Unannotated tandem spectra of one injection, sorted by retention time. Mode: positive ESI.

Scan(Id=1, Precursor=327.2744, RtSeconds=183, MZ=[97.061,121.099,125.064,135.119,153.899,155.084,155.106,157.082,165.974,167.178,178.023,181.119,183.120,205.062,212.900,213.071,223.092,231.088,234.163,243.098,247.023,248.125,261.153,267.048,267.090,267.275,284.285,285.276,286.278,289.201,295.106,311.204,317.133,325.151,325.228,327.277], intensity=[52,59,52,52,52,68,52,49,63,59,50,52,54,61,55,100,87,61,56,64,62,59,56,56,62,56,61,99,55,75,62,50,55,51,61,56])

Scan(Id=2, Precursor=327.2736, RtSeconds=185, MZ=[128.105,129.983,141.165,151.041,163.110,169.101,169.152,191.067,199.001,202.132,204.111,211.118,213.069,222.946,225.162,230.088,235.206,237.136,239.143,245.116,247.017,249.111,256.109,267.272,271.108,273.065,285.282,286.103,286.281,287.958,293.110,293.167,309.232,310.159,325.195,325.315], intensity=[46,43,55,45,46,45,43,67,45,57,43,45,81,54,43,44,49,48,48,43,45,48,54,100,47,47,66,45,48,44,63,56,45,52,74,44])

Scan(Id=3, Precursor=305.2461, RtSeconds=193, MZ=[95.051,109.062,109.097,123.118,131.086,147.077,147.104,151.076,152.938,164.113,177.098,180.932,189.089,193.089,203.061,203.134,206.129,208.154,212.094,218.135,222.112,229.998,233.153,245.089,245.116,247.131,248.088,253.119,262.151,262.854,263.153,276.112,277.151,284.158,285.185,303.142], intensity=[27,32,31,31,35,38,34,35,32,32,37,28,30,42,36,31,29,43,46,37,28,30,33,28,28,100,28,30,38,28,28,29,32,32,28,44])

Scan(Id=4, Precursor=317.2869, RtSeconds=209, MZ=[119.087,133.087,136.093,143.086,145.067,145.100,158.972,162.974,165.076,166.159,169.096,171.112,173.130,212.112,240.932,240.984,246.009,258.044,259.067,262.138,272.901,277.069,282.246,295.158,296.092,297.093,298.174,298.275,299.129,299.160,300.166,303.136,315.103,315.146,315.184,315.226], intensity=[7,7,5,6,6,6,6,6,5,5,5,5,6,5,5,10,5,6,5,5,7,5,5,6,5,6,6,8,9,100,23,6,5,13,8,41])

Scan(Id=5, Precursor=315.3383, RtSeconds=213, MZ=[107.085,111.077,134.067,135.078,135.115,147.077,147.123,178.056,179.965,180.989,181.053,188.081,188.124,198.143,203.112,211.981,223.113,231.128,233.160,236.119,237.056,237.105,242.017,243.071,249.906,267.091,268.100,274.109,275.151,279.234,281.201,291.895,295.113,298.198,313.122,313.208], intensity=[36,40,45,41,36,41,38,39,40,43,45,45,36,50,45,37,46,49,86,38,42,60,40,51,39,55,42,36,36,48,55,37,39,44,44,100])

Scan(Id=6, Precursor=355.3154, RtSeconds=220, MZ=[123.045,128.948,132.986,137.130,143.882,149.099,161.093,171.120,172.092,177.122,203.103,203.140,220.927,221.055,221.158,238.089,244.130,250.174,255.152,256.148,257.896,264.981,269.182,277.101,285.139,296.169,312.812,313.176,315.177,316.150,318.177,320.196,322.215,333.099,336.264,353.225], intensity=[81,76,65,68,69,65,66,68,84,76,65,66,100,74,66,66,76,69,66,74,79,68,74,95,69,94,79,74,68,68,66,74,95,84,68,82])

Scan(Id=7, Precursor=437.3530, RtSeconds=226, MZ=[111.114,122.984,129.123,130.138,157.804,187.143,191.018,199.161,218.165,219.136,222.011,223.193,225.102,235.188,237.994,239.156,239.196,244.021,255.133,264.243,285.999,291.148,302.135,319.139,320.157,327.177,344.242,358.083,361.140,366.888,371.242,379.145,397.188,409.114,409.215,435.266], intensity=[46,39,41,46,48,39,40,39,47,39,50,58,45,51,49,100,57,38,40,40,39,41,55,42,51,54,39,58,38,41,45,86,47,48,46,38])

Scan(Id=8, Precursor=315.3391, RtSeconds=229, MZ=[98.088,117.067,127.008,147.082,195.110,239.161,240.165,257.165,262.103,267.091,313.182,313.212], intensity=[4,5,4,5,5,100,18,7,5,5,8,11])

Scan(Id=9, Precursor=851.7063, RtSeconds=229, MZ=[205.131,248.019,258.104,384.720,435.167,435.283,437.191,438.195,439.205,507.304,684.737,710.628], intensity=[4,4,5,4,5,4,100,41,17,4,4,4])

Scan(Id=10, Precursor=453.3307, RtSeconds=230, MZ=[239.160,240.161,413.267], intensity=[100,15,4])

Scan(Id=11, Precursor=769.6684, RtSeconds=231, MZ=[110.097,147.995,238.133,243.142,273.147,275.151,310.052,331.007,346.887,355.188,355.275,368.120,409.078,424.425,430.716,437.191,438.195,439.208,447.856,457.135,486.747,491.125,491.160,662.740,701.912,710.039,720.144,736.366], intensity=[7,6,5,5,5,8,7,6,7,35,6,5,6,7,6,100,37,12,6,7,6,6,7,6,5,6,5,6])

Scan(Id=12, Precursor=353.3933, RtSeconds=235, MZ=[104.999,107.087,112.119,127.950,135.003,160.133,183.983,212.065,214.104,215.031,220.006,223.050,223.113,226.134,227.011,227.056,232.182,234.164,239.132,239.159,244.140,247.071,273.095,273.134,278.156,283.163,289.103,297.178,315.185,317.220], intensity=[43,43,37,39,100,44,45,41,49,50,40,40,42,36,46,44,38,40,45,35,43,44,39,38,36,42,36,59,43,44])

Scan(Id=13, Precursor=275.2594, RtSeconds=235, MZ=[70.087,121.021,125.098,127.006,145.015,149.007,160.133,163.028,169.049,169.153,172.098,174.984,175.021,176.078,181.109,199.167,205.162,215.049,220.080,223.033,233.066,236.153,237.139,245.002,245.158,246.163,247.152,251.081,254.162,273.108,273.136,273.180], intensity=[7,9,8,26,7,7,7,8,7,7,9,8,6,8,9,8,6,9,10,10,13,32,6,8,100,7,16,8,8,9,10,9])

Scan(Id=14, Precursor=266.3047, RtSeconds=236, MZ=[105.067,111.125,121.062,127.004,127.064,128.109,135.082,137.095,145.021,150.951,161.089,165.086,166.095,172.045,189.128,205.025,209.111,209.183,215.058,221.049,221.152,223.205,223.937,226.158,227.954,228.035,236.152,244.133,245.098,245.161,251.198,252.145,255.129,264.742], intensity=[47,42,54,86,43,36,44,59,58,43,39,44,41,51,39,43,41,37,35,42,43,41,40,37,38,49,53,56,60,100,38,40,41,37])

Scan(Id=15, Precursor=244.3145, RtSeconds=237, MZ=[74.886,91.102,95.086,107.963,109.097,110.104,123.115,133.103,136.118,148.017,149.131,153.086,160.972,162.057,165.160,167.959,182.120,183.172,184.180,201.149,201.180,211.139,212.947,213.046,218.135,225.150,226.176,226.218,227.200,228.201,229.133,229.167,231.053,231.074,236.156,242.166], intensity=[20,19,24,20,17,17,46,20,20,25,23,19,19,25,23,18,26,42,20,22,17,18,17,21,31,18,18,51,100,54,21,20,19,21,17,21])

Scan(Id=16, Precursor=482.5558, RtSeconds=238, MZ=[123.006,130.072,133.984,144.093,173.094,236.127,237.127,239.119,239.159,240.096,240.163,241.114,248.198,265.156,266.209,267.211,268.230,283.947,301.129,335.107,348.996,350.305,364.388,369.102,375.198,400.877,425.270,437.216,480.280], intensity=[5,6,5,5,6,5,7,8,25,5,5,5,7,5,100,33,5,5,5,6,5,5,7,7,6,6,5,5,5])

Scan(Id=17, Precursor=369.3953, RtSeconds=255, MZ=[93.067,98.031,113.020,161.061,169.081,203.143,219.129,225.143,230.119,239.116,239.163,253.181,254.186,255.189,262.225,269.078,269.169,271.199,283.192,284.148,284.195,287.168,291.966,294.181,295.189,296.192,297.193,311.177,345.147,345.199,351.251,352.255,353.216,366.892,367.242,367.317], intensity=[7,11,16,7,7,7,9,18,6,11,7,12,31,9,7,7,18,8,17,8,11,7,8,17,100,29,11,7,9,7,47,30,9,9,10,13])

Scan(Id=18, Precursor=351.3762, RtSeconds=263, MZ=[157.080,160.125,167.004,182.110,206.129,213.168,217.977,224.900,237.178,239.889,244.198,268.119,268.957,276.969,278.309,279.172,291.158,292.930,293.137,308.057,308.900,308.931,308.970,313.198,326.990,327.973,333.150,349.092,349.179,349.264], intensity=[47,43,48,53,57,40,50,50,67,74,40,44,75,55,44,45,44,40,68,50,41,44,50,32,49,50,45,41,100,41])

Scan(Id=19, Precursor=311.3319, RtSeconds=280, MZ=[99.042,129.091,147.079,180.980,214.912,226.894,228.961,232.134,235.175,246.071,269.108,291.165,293.205,295.106,304.728,309.137,309.203,309.243], intensity=[60,77,67,58,60,63,62,68,72,67,68,87,58,60,73,67,48,100])

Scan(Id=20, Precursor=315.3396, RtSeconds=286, MZ=[119.085,123.118,132.958,146.123,162.978,171.073,171.091,177.949,187.113,188.119,203.072,209.131,225.010,225.082,230.883,237.130,237.997,238.074,239.162,244.226,249.149,258.272,258.939,265.036,267.097,269.186,272.875,274.095,279.914,282.912,289.131,290.846,296.188,312.773,313.157,313.210], intensity=[54,58,70,78,67,53,75,67,100,58,54,63,59,71,50,67,66,51,59,59,63,58,62,65,62,55,53,54,54,54,68,54,58,65,53,62])

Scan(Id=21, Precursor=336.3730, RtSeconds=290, MZ=[75.020,101.002,106.022,108.039,131.081,137.027,149.086,150.088,151.094,164.104,184.042,206.154,207.098,207.155,222.143,224.165,231.927,232.163,234.145,236.164,243.080,248.161,249.160,250.178,254.878,258.283,259.204,260.160,271.170,285.148,293.215,298.132,318.239,319.241,334.149,334.205], intensity=[30,26,27,27,24,24,25,41,28,38,29,36,24,87,36,27,24,25,24,41,25,100,27,25,25,26,25,28,27,24,24,32,56,41,44,30])

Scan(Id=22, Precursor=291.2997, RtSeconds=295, MZ=[102.089,133.100,142.121,144.104,146.120,149.091,151.156,158.976,160.133,163.109,169.095,173.135,177.864,180.985,195.079,225.114,228.067,232.099,232.904,246.854,249.038,251.197,252.122,259.044,273.215,275.018,275.166,275.192,289.120,289.150,289.215,289.272], intensity=[50,26,20,23,32,27,23,33,100,25,21,30,23,26,32,23,21,28,29,22,29,23,23,22,56,26,22,25,30,30,53,33])

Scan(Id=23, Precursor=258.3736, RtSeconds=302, MZ=[129.065,134.091,147.112,148.072,149.020,159.121,178.951,188.121,197.085,209.044,216.085,216.946,229.069,235.086,235.110,236.981,240.270,250.037,250.995,256.058,256.268,256.303], intensity=[86,88,81,76,85,59,76,68,68,88,81,100,64,78,66,63,88,66,69,68,68,61])

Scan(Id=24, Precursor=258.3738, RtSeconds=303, MZ=[154.945,168.149,169.054,179.065,181.081,183.068,185.012,195.031,196.920,204.138,206.123,219.104,219.161,223.156,234.939,237.846,238.024,239.201,240.042,252.877,256.115,256.263], intensity=[58,39,38,46,38,33,54,33,43,92,52,41,32,42,33,43,36,31,32,36,36,100])

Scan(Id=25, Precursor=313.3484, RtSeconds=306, MZ=[168.867,169.118,171.972,208.969,211.147,214.943,229.081,234.150,236.076,237.006,237.110,237.147,253.986,255.927,265.188,271.098,274.121,275.203,277.223,284.288,290.054,293.140,303.079,310.681,311.187,311.254,311.292], intensity=[30,26,31,27,30,27,32,27,28,27,40,37,30,33,30,27,27,32,34,30,37,28,33,33,67,100,33])

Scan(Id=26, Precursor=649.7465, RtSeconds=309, MZ=[108.040,137.097,152.072,164.102,165.112,166.112,173.132,177.124,194.112,198.111,208.096,247.067,263.124,278.902,280.266,288.859,294.938,318.241,319.247,334.230,336.251,336.743,337.256,338.260,338.802,376.153,393.207,394.838,435.302,452.232,479.302,502.798,554.768,571.165,588.940,647.342], intensity=[6,6,5,6,16,6,5,5,9,7,5,6,7,7,6,6,5,11,6,21,100,8,31,5,6,8,6,5,6,6,5,5,7,6,5,6])

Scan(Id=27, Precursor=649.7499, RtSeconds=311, MZ=[165.109,194.112,220.133,236.121,262.205,318.241,336.251,337.255,338.268,362.975,368.206,506.799], intensity=[8,4,6,4,4,20,100,22,5,4,4,4])

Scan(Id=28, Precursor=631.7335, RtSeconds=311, MZ=[165.121,180.100,194.121,226.959,232.994,277.200,316.194,318.239,319.243,320.254,334.234,336.249,341.180,371.175,382.941,424.927,493.127,549.190,570.813], intensity=[7,5,4,4,4,4,4,100,31,4,6,18,4,5,4,4,4,4,4])

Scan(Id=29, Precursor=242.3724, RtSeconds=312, MZ=[132.983,142.973,154.997,169.193,170.098,170.173,177.988,183.982,240.199], intensity=[73,56,84,100,98,69,75,64,98])

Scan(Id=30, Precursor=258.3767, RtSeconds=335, MZ=[99.119,103.876,138.134,162.838,190.968,201.182,208.139,229.084,233.089,240.274,256.263,256.299], intensity=[100,73,66,71,70,86,66,97,64,100,88,75])

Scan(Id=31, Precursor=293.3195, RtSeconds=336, MZ=[81.060,87.076,140.962,149.131,157.927,158.118,158.970,160.133,160.160,163.998,176.937,178.946,184.120,187.111,197.141,218.132,224.953,234.946,235.172,237.153,243.095,249.145,251.052,257.245,259.281,262.028,265.132,273.211,276.154,276.233,290.169,291.129,291.165], intensity=[22,20,27,21,29,21,30,100,22,23,20,30,19,23,19,24,23,20,29,19,22,24,22,30,23,23,28,39,24,18,21,21,27])

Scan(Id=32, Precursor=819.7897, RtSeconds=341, MZ=[146.982,321.141,421.232,422.235,423.227,739.360], intensity=[5,14,100,24,4,4])

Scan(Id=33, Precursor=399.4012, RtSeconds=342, MZ=[199.072,225.088,243.098,299.162,300.167,397.290], intensity=[74,5,7,100,23,9])

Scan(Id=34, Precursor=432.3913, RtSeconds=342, MZ=[147.007,149.024,159.967,199.065,226.955,227.953,270.925,271.056,285.030,288.944,308.196,328.917,362.934,367.172,374.279,381.225,428.981,429.203,430.334], intensity=[71,100,64,63,73,70,75,68,68,73,91,70,77,82,70,70,66,86,93])

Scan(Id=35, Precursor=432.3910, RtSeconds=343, MZ=[95.084,132.991,158.959,177.112,183.082,185.061,197.066,226.952,227.134,251.203,273.917,277.044,277.953,287.207,288.917,300.914,323.246,326.704,350.900,363.016,374.969,385.234,392.990,396.334,399.255,411.462,414.365,429.272,430.273], intensity=[64,100,75,57,74,84,71,89,89,59,64,92,74,72,59,89,71,77,72,71,71,66,87,66,54,89,61,75,66])

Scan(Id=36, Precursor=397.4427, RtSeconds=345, MZ=[84.017,113.020,125.002,149.026,173.025,184.131,197.113,199.072,211.128,215.051,232.931,253.177,254.182,255.191,268.751,269.174,282.217,283.191,284.186,286.173,287.137,297.204,298.217,299.160,311.220,311.380,315.190,317.201,323.216,324.233,329.892,349.697,379.282,380.288,395.008,395.280], intensity=[12,17,11,13,11,11,13,63,17,14,11,19,63,18,14,11,17,30,19,13,11,15,13,100,20,11,12,16,33,17,13,12,37,18,12,18])

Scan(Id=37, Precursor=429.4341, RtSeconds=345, MZ=[109.121,112.078,123.112,147.017,147.116,159.117,163.148,201.092,217.061,240.104,289.194,299.235,347.190,349.195,351.202,356.157,359.031,365.900,405.281,407.186,415.220,427.255], intensity=[72,90,71,76,83,81,66,67,64,72,100,72,64,60,69,71,84,71,93,78,64,55])

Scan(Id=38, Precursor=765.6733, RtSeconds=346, MZ=[107.048,131.049,142.062,165.011,217.081,279.720,288.925,311.102,319.152,328.999,336.160,341.135,379.281,393.218,397.303,411.175,424.926,430.916,433.211,434.212,518.330,523.162,581.261,581.956,582.270,599.244,606.087,618.391,621.865,627.281,644.276,661.009,666.312,675.282,707.817,720.901], intensity=[21,30,18,22,21,23,20,19,23,23,25,23,18,24,23,30,44,23,100,32,19,24,35,17,29,22,23,21,18,30,19,18,22,21,18,18])

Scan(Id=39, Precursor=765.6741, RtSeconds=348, MZ=[138.052,216.100,222.112,250.063,256.115,265.168,306.162,336.156,337.152,348.199,353.147,355.158,411.227,425.915,433.211,434.221,459.227,492.922,551.930,581.254,583.032,583.272,605.980,607.941,611.833,627.287,632.795,643.268,643.376,648.311,655.251,666.309,667.324,673.760,720.351,762.369], intensity=[16,13,14,19,14,14,14,47,14,13,17,14,13,15,100,42,16,17,17,26,14,17,14,14,13,30,15,21,15,15,14,37,18,15,15,13])

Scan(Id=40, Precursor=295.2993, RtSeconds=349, MZ=[119.089,134.953,142.124,149.021,157.120,158.969,160.130,161.096,161.134,162.100,162.141,187.146,200.990,207.176,209.116,221.119,221.193,233.065,237.126,239.168,243.874,245.224,248.003,249.220,253.029,254.986,257.244,263.237,271.095,277.090,277.171,277.216,281.250,293.054,293.210,293.245], intensity=[28,26,26,59,27,27,35,59,34,30,40,28,33,41,27,28,27,30,42,25,31,28,30,31,27,26,30,51,32,30,57,53,27,37,100,49])

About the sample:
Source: Cyanobacteria
Acquired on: maXis
Preparation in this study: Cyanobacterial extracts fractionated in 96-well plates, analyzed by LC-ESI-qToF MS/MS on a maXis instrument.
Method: LC-ESI-qToF MS/MS, maXis
Title: Cyanobacteria
Accession: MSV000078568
